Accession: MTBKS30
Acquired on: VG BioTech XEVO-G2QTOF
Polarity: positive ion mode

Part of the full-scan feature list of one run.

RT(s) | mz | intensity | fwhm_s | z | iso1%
321 | 158.965 | 4.7e2 | 1 | - | -
321 | 630.258 | 7.5e2 | 1 | - | -
321 | 738.339 | 5.2e2 | 1 | - | -
321 | 719.339 | 3.4e2 | 1 | - | -
322 | 630.284 | 6.6e2 | 2 | - | -
322 | 631.274 | 4.2e2 | 1 | - | -
322 | 493.169 | 8.6e2 | 1 | - | -
322 | 554.254 | 5.4e2 | 1 | - | -
322 | 747.128 | 3.4e2 | 1 | - | -
322 | 725.365 | 4.2e2 | 1 | - | -
323 | 725.393 | 3.6e2 | 1 | - | -
323 | 303.135 | 3.5e2 | 1 | - | -
323 | 163.040 | 5.0e2 | 1 | - | -
323 | 453.255 | 5.8e2 | 1 | - | -
323 | 512.212 | 4.1e2 | 1 | - | -
323 | 483.212 | 5.2e2 | 2 | - | -
323 | 628.262 | 3.6e2 | 2 | 1 | 50
323 | 483.203 | 8.8e2 | 1 | - | -
324 | 648.406 | 8.7e2 | 1 | - | -
324 | 648.422 | 4.9e2 | 1 | - | -
324 | 610.161 | 3.7e2 | 2 | 1 | 63
324 | 130.967 | 3.4e2 | 1 | - | -
325 | 566.222 | 9.1e2 | 2 | - | -
325 | 553.239 | 4.6e2 | 1 | - | -
326 | 648.402 | 6.6e2 | 2 | - | -
326 | 112.018 | 5.2e2 | 2 | - | -
326 | 509.176 | 4.1e2 | 1 | - | -
326 | 111.020 | 8.5e2 | 6 | - | -
326 | 579.194 | 6.4e2 | 3 | - | -
326 | 155.105 | 3.7e2 | 2 | - | -
327 | 567.207 | 5.1e2 | 1 | - | -
327 | 640.198 | 4.5e2 | 1 | - | -
327 | 591.144 | 1.0e3 | 1 | - | -
327 | 487.191 | 5.9e2 | 1 | - | -
327 | 638.197 | 3.5e2 | 1 | - | -
327 | 466.262 | 9.0e2 | 2 | - | -
327 | 513.236 | 3.9e2 | 1 | - | -
327 | 648.420 | 3.5e2 | 1 | - | -
327 | 466.268 | 9.7e2 | 2 | - | -
328 | 466.279 | 5.2e2 | 1 | 1 | 23
328 | 634.305 | 3.5e2 | 1 | - | -
328 | 110.019 | 3.5e2 | 1 | - | -
328 | 466.255 | 4.9e2 | 1 | - | -
328 | 513.231 | 4.1e2 | 1 | - | -
328 | 567.223 | 4.3e2 | 1 | - | -
328 | 494.292 | 3.4e2 | 1 | - | -
328 | 666.175 | 4.0e2 | 1 | - | -
328 | 566.206 | 9.3e2 | 1 | - | -
329 | 158.960 | 6.4e2 | 1 | - | -
329 | 510.171 | 5.1e2 | 1 | - | -
329 | 510.187 | 7.4e2 | 1 | 1 | 37
329 | 1249.331 | 6.4e2 | 1 | - | -
329 | 499.190 | 4.1e2 | 1 | - | -
329 | 547.216 | 3.8e2 | 1 | - | -
329 | 593.166 | 6.9e2 | 3 | - | -
329 | 1153.335 | 6.2e2 | 1 | - | -
329 | 466.269 | 3.7e2 | 1 | - | -
329 | 607.149 | 5.5e2 | 2 | - | -
330 | 1071.371 | 3.8e2 | 1 | - | -
330 | 1154.352 | 3.5e2 | 1 | - | -
330 | 1053.392 | 6.1e2 | 1 | - | -
330 | 586.228 | 4.8e2 | 1 | - | -
330 | 667.190 | 8.2e2 | 2 | - | -
330 | 1053.348 | 4.5e2 | 2 | - | -
330 | 1169.405 | 5.3e2 | 0 | - | -
330 | 499.214 | 5.1e2 | 1 | - | -
330 | 1053.412 | 4.3e2 | 1 | - | -
331 | 163.038 | 4.5e2 | 6 | - | -
331 | 586.232 | 4.9e2 | 1 | 1 | 46
331 | 1153.386 | 4.6e2 | 2 | - | -
331 | 1154.370 | 4.7e2 | 1 | - | -
331 | 511.194 | 4.1e2 | 2 | - | -
331 | 133.101 | 4.1e2 | 1 | - | -
331 | 481.181 | 3.7e2 | 1 | - | -
331 | 1072.373 | 3.4e2 | 1 | 1 | 64
331 | 547.205 | 8.6e2 | 1 | - | -
331 | 667.208 | 3.6e2 | 1 | - | -
331 | 191.143 | 3.6e2 | 3 | - | -
331 | 1054.377 | 5.1e2 | 3 | - | -
331 | 667.177 | 7.2e2 | 1 | - | -
331 | 155.104 | 4.0e2 | 2 | - | -
331 | 1171.355 | 7.0e2 | 2 | - | -
331 | 586.223 | 5.3e2 | 2 | - | -
332 | 568.223 | 9.3e2 | 2 | - | -
332 | 547.195 | 5.6e2 | 1 | - | -
332 | 565.199 | 7.4e2 | 1 | - | -
332 | 530.204 | 4.3e2 | 3 | - | -
332 | 1171.378 | 4.2e2 | 1 | - | -
332 | 547.212 | 7.7e2 | 2 | - | -
332 | 667.188 | 7.3e2 | 2 | 1 | 49
332 | 621.194 | 6.2e2 | 2 | - | -
332 | 1170.332 | 4.6e2 | 1 | - | -
332 | 1154.335 | 4.5e2 | 2 | - | -
332 | 609.151 | 3.8e2 | 1 | - | -
332 | 1251.341 | 5.3e2 | 2 | - | -
332 | 1251.289 | 6.9e2 | 1 | - | -
332 | 1072.392 | 3.4e2 | 2 | - | -
332 | 158.963 | 3.4e2 | 2 | - | -
333 | 499.190 | 7.4e2 | 1 | - | -
333 | 763.133 | 5.5e2 | 1 | 1 | 34
